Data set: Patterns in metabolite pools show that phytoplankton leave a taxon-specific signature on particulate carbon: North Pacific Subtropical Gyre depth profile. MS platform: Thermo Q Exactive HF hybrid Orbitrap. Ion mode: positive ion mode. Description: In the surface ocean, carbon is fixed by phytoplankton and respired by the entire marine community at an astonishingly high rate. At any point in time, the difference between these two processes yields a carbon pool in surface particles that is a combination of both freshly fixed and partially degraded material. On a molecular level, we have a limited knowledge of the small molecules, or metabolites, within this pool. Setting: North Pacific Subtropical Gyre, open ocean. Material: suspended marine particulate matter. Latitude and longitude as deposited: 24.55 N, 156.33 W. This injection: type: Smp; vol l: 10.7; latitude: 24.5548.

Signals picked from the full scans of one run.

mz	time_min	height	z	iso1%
162.007	2.77	8.0e4	-	-
153.055	2.77	7.5e4	-	-
169.097	2.77	6.3e4	-	-
196.126	2.77	6.3e4	-	-
172.108	2.79	3.0e5	-	-
388.254	2.79	1.3e5	-	-
371.228	2.79	5.1e4	-	-
171.102	2.80	6.0e4	-	-
295.165	2.81	1.6e5	-	-
400.254	2.82	8.3e4	-	-
372.223	2.83	1.5e5	-	-
377.178	2.88	1.5e5	-	-
329.134	2.88	1.1e5	-	-
321.519	2.88	7.8e4	-	-
172.072	2.88	7.6e4	-	-
355.196	2.88	8.5e4	-	-
90.056	2.89	5.9e5	-	-
113.024	2.89	5.8e5	-	-
145.050	2.89	5.1e5	-	-
104.071	2.89	4.9e5	-	-
259.148	2.89	4.4e5	-	-
210.059	2.89	4.1e5	-	-
129.055	2.89	4.1e5	-	-
109.029	2.89	3.7e5	-	-
115.039	2.89	3.3e5	-	-
133.061	2.89	3.2e5	-	-
199.181	2.89	2.9e5	-	-
107.071	2.89	2.8e5	-	-
180.159	2.89	2.5e5	-	-
112.076	2.89	1.6e5	-	-
114.055	2.89	1.5e5	-	-
157.086	2.89	1.4e5	-	-
169.122	2.89	1.4e5	-	-
92.035	2.89	1.2e5	-	-
273.127	2.89	9.0e4	-	-
97.029	2.89	8.1e4	-	-
98.097	2.89	7.5e4	-	-
228.105	2.89	7.1e4	-	-
153.066	2.89	6.2e4	-	-
185.117	2.89	5.9e4	-	-
123.044	2.89	5.8e4	-	-
123.081	2.89	5.3e4	-	-
198.185	2.90	2.0e5	-	-
187.126	2.90	1.8e5	-	-
152.082	2.90	7.6e4	-	-
160.072	2.90	6.0e4	-	-
277.098	2.90	5.5e4	-	-
110.522	2.90	1.9e5	-	-
186.185	2.90	1.2e5	-	-
345.145	2.90	7.8e4	-	-
173.092	2.90	7.5e4	-	-
319.054	2.90	5.4e4	-	-
176.554	2.91	1.5e5	-	-
176.972	2.91	1.3e5	-	-
180.575	2.91	8.1e4	-	-
162.087	2.91	6.4e4	-	-
142.052	2.91	5.9e4	-	-
202.082	2.91	5.6e4	-	-
260.222	2.91	1.5e5	-	-
160.023	2.91	1.0e5	-	-
118.069	2.92	1.1e5	-	-
276.134	2.92	9.3e4	-	-
142.051	2.92	6.3e4	-	-
131.974	2.93	3.9e5	-	-
142.996	2.93	5.4e4	-	-
356.192	2.94	4.8e5	-	-
156.077	2.94	2.4e5	-	-
161.056	2.94	8.0e4	-	-
141.085	2.94	6.8e4	-	-
104.035	2.94	1.6e5	-	-
143.101	2.94	6.1e4	-	-
110.522	2.95	2.1e5	-	-
214.115	2.95	8.4e4	-	-
361.147	2.95	5.2e5	1	17
384.223	2.95	3.6e5	1	21
111.044	2.95	3.5e5	-	-
109.029	2.95	2.8e5	-	-
220.083	2.95	5.6e4	-	-
339.165	2.96	2.2e5	1	18
357.195	2.96	7.6e4	-	-
149.056	2.96	5.8e4	-	-
99.045	2.96	3.6e5	-	-
128.107	2.96	2.9e5	-	-
134.045	2.96	2.5e5	-	-
188.103	2.96	1.3e5	-	-
228.232	2.96	1.1e5	-	-
141.055	2.96	7.1e4	-	-
159.077	2.97	1.1e5	-	-
96.081	2.97	1.3e5	-	-
266.160	2.98	8.2e5	1	13
168.077	2.98	9.4e4	-	-
159.113	2.98	7.7e4	-	-
190.119	2.98	5.4e4	-	-
170.985	2.98	7.1e4	-	-
333.156	2.98	6.8e4	-	-
110.522	2.99	2.0e5	-	-
325.176	2.99	1.8e5	1	22
142.051	2.99	5.5e4	-	-
153.077	3.00	6.4e4	-	-
180.575	3.00	5.8e4	-	-
